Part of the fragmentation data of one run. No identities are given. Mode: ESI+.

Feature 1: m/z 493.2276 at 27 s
# Top [>70%]
344.183
# High [30-70%]
231.134 476.225
# Mid [10-30%]
133.049 173.093 345.187 477.230
# Low [<10%]
73.030 84.080 85.027 86.062 97.030 115.040 129.102 142.051 145.048 159.027 197.128 198.130 199.110 201.089 216.130 227.104 232.134 329.185 333.129 346.192 386.192 387.193 431.214 442.228

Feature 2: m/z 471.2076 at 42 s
# Top [>70%]
223.071
# High [30-70%]
195.075
# Mid [10-30%]
132.066 224.075
# Low [<10%]
122.060 196.081 213.094 294.145 322.139

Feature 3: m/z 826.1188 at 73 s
# Top [>70%]
622.029
# High [30-70%]
188.071
# Mid [10-30%]
623.034
# Low [<10%]
189.073 205.096

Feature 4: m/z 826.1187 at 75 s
# Top [>70%]
622.029
# Mid [10-30%]
188.071 205.098 623.033
# Low [<10%]
624.029

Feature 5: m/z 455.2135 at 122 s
# Top [>70%]
195.076 223.072
# Mid [10-30%]
116.071 224.074
# Low [<10%]
167.082 196.080 294.142 322.138

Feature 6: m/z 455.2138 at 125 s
# Top [>70%]
223.071
# High [30-70%]
195.077
# Mid [10-30%]
116.071 224.075
# Low [<10%]
166.050 196.079 232.147 294.148 322.138

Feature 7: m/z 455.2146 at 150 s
# Top [>70%]
223.071
# High [30-70%]
195.076
# Mid [10-30%]
116.070 224.075
# Low [<10%]
196.082 232.145 294.145 322.137

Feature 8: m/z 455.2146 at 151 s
# Top [>70%]
195.077 223.071
# Mid [10-30%]
116.071 224.075
# Low [<10%]
161.069 196.079 232.144 294.146 322.139

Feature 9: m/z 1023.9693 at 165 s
# Top [>70%]
408.177
# High [30-70%]
861.419
# Mid [10-30%]
295.130 409.182 861.923 862.425 942.441 942.944 943.446 1023.970
# Low [<10%]
204.087 296.129 343.198 495.210 751.433 838.466 862.923 884.369 885.368 943.954

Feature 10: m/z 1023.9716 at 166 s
# Top [>70%]
408.177
# High [30-70%]
861.416
# Mid [10-30%]
295.130 409.181 495.213 861.917 862.425 942.438 942.945 1023.968
# Low [<10%]
201.087 242.151 343.197 409.244 410.189 477.202 496.210 652.370 714.356 751.433 752.445 838.465 839.468 862.915 884.360 943.451 943.948

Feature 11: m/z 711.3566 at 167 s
# Top [>70%]
408.176
# High [30-70%]
295.130
# Mid [10-30%]
343.197 409.177 495.212 630.332 630.829
# Low [<10%]
86.059 129.103 142.051 173.092 182.083 201.088 227.105 296.130 319.706 324.195 325.192 395.268 410.181 412.223 413.246 417.740 423.265 440.249 483.272 492.279 496.219 510.291 551.358 560.716 631.335 638.390 666.375

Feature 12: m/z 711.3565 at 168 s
# Top [>70%]
408.177
# High [30-70%]
295.129
# Mid [10-30%]
242.152 296.132 409.181 495.212 630.329 630.834
# Low [<10%]
86.060 86.096 129.105 142.050 156.074 173.094 187.114 199.145 201.087 227.105 231.134 324.194 343.202 395.259 410.185 417.740 423.260 474.265 483.270 492.284 496.215 510.294 511.294 631.337 639.388 666.382

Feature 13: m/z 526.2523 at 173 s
# Top [>70%]
294.109
# High [30-70%]
266.113 365.182
# Mid [10-30%]
116.071 237.089 314.173 393.175
# Low [<10%]
72.081 86.096 117.074 120.045 120.083 136.074 173.091 177.066 187.108 217.118 245.079 248.101 248.138 267.116 270.144 276.109 284.123 295.111 296.118 310.102 347.168 366.185 394.175 411.189 508.237

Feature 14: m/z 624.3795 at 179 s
# Top [>70%]
622.029
# Mid [10-30%]
397.209 540.007
# Low [<10%]
300.155 477.990 558.018

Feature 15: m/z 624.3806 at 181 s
# Top [>70%]
622.029
# Mid [10-30%]
397.208 540.006
# Low [<10%]
203.103 300.156 477.991 558.019

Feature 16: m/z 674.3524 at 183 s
# Top [>70%]
414.200
# Mid [10-30%]
317.146 397.174 415.202
# Low [<10%]
86.096 115.082 126.053 129.106 133.059 136.073 143.118 155.083 155.118 173.095 185.092 186.074 233.169 243.139 261.161 282.148 287.143 300.145 318.154 357.176 470.257 584.291

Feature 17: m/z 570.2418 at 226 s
# Top [>70%]
570.240
# Mid [10-30%]
505.177 568.222
# Low [<10%]
173.132 200.141 201.123 215.138 229.120 235.108 243.131 487.149 506.176 552.229 553.236

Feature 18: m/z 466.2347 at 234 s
# Top [>70%]
344.174
# Mid [10-30%]
285.159 343.166 345.178
# Low [<10%]
86.098 121.088 126.023 156.075 184.074 187.127 294.209 350.204

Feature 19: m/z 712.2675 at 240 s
# Top [>70%]
712.267
# High [30-70%]
550.216
# Mid [10-30%]
551.219
# Low [<10%]
86.097 173.130 201.124 229.116 255.068 281.098 409.235 429.236 534.253 535.242 552.226 554.244 555.249 560.278 568.228

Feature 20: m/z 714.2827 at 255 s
# Top [>70%]
714.285
# High [30-70%]
552.232
# Mid [10-30%]
553.237
# Low [<10%]
175.111 243.110 554.239 570.245 698.323

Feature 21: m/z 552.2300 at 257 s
# Top [>70%]
552.232
# Mid [10-30%]
148.004
# Low [<10%]
218.009 293.225 335.231 393.242 411.252 470.321 500.240 515.276 518.247 519.259 534.224 535.222 536.251

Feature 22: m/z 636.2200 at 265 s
# Top [>70%]
520.241 538.253
# High [30-70%]
502.231 539.252
# Mid [10-30%]
464.284 503.236 504.272 518.198 521.247 522.245 540.251 556.262
# Low [<10%]
339.270 504.220 505.273 517.192 519.212 526.260 527.265 535.199 536.215 557.269 622.177

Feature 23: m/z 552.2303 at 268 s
# Top [>70%]
552.230
# Low [<10%]
534.221 535.221

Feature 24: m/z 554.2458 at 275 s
# Top [>70%]
554.246
# Mid [10-30%]
536.237
# Low [<10%]
148.004 500.215 502.262 518.229 537.239 538.236

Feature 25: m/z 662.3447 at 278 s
# Top [>70%]
462.267
# Mid [10-30%]
337.254 463.271 480.278
# Low [<10%]
126.022 208.063 241.196 319.242 338.256 355.264 464.272 465.270 481.282

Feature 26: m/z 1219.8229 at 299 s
# Top [>70%]
353.248 389.269
# High [30-70%]
371.259
# Mid [10-30%]
335.238 354.251 372.262 390.272 407.280 813.551 814.554
# Low [<10%]
271.170 336.241 391.276 408.283 795.541 815.558

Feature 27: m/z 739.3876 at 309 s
# Top [>70%]
739.388
# Low [<10%]
163.060 184.072 321.048 357.277 358.280 359.283 393.288 577.325 669.287 736.383 736.882

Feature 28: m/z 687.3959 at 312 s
# Top [>70%]
357.280
# Mid [10-30%]
339.268 358.280 596.299
# Low [<10%]
135.117 145.051 161.131 163.059 163.147 177.167 201.165 221.153 261.189 321.262 359.287 375.293 597.286

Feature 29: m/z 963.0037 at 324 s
# Top [>70%]
507.132
# Mid [10-30%]
85.028 423.364 441.374 445.140 500.261
# Low [<10%]
415.126 599.280 724.297 736.443

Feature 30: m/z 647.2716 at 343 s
# Top [>70%]
299.140
# High [30-70%]
647.271
# Mid [10-30%]
300.142 441.165 443.181
# Low [<10%]
115.039 205.094 207.114 255.112 271.110 271.143 273.121 283.149 286.129 287.135 301.118 301.152 302.159 313.155 327.131 329.147 365.147 381.146 397.177 413.171 442.183 515.229 645.386

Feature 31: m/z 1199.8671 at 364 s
# Top [>70%]
415.282
# Mid [10-30%]
416.286 433.293 807.574 808.577
# Low [<10%]
413.267 417.289 434.297

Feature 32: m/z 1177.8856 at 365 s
# Top [>70%]
357.280
# Mid [10-30%]
358.283 375.290 785.593
# Low [<10%]
339.269 359.286 376.293 786.596

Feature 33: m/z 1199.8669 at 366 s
# Top [>70%]
415.283
# High [30-70%]
413.267
# Mid [10-30%]
414.270 416.286 433.293 807.574
# Low [<10%]
417.288 434.295 808.578

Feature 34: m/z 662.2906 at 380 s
# Top [>70%]
313.155
# Mid [10-30%]
255.113 314.159 341.149 455.179 457.195 662.286
# Low [<10%]
115.040 162.090 190.086 205.097 207.112 283.108 299.139 300.145 301.149 315.136 316.139 329.151 331.127 340.143 383.158 427.188 456.187 529.249

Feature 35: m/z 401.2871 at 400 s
# Top [>70%]
401.285
# Mid [10-30%]
311.294
# Low [<10%]
85.029 283.263 312.298 341.209

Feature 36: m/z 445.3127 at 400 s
# Top [>70%]
445.316
# High [30-70%]
420.212
# Mid [10-30%]
402.198 421.211
# Low [<10%]
403.201 419.192

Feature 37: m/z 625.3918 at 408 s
# Top [>70%]
622.029
# Mid [10-30%]
540.007 623.032
# Low [<10%]
393.968 477.991 558.020

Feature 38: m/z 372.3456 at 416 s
# Top [>70%]
283.265
# Mid [10-30%]
284.267
# Low [<10%]
285.274 337.202 351.186 369.192 372.348

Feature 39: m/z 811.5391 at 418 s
# Top [>70%]
811.538
# Low [<10%]
133.084 337.098

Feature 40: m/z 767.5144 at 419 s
# Top [>70%]
767.514
# Low [<10%]
767.325 767.386

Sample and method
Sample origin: Acinonyx jubatus
Mass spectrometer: maXis
Health: healthy
Treatment: Special Beef diet
Material: feces
Study: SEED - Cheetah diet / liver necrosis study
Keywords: cheetah, liver, diet, food, fecal
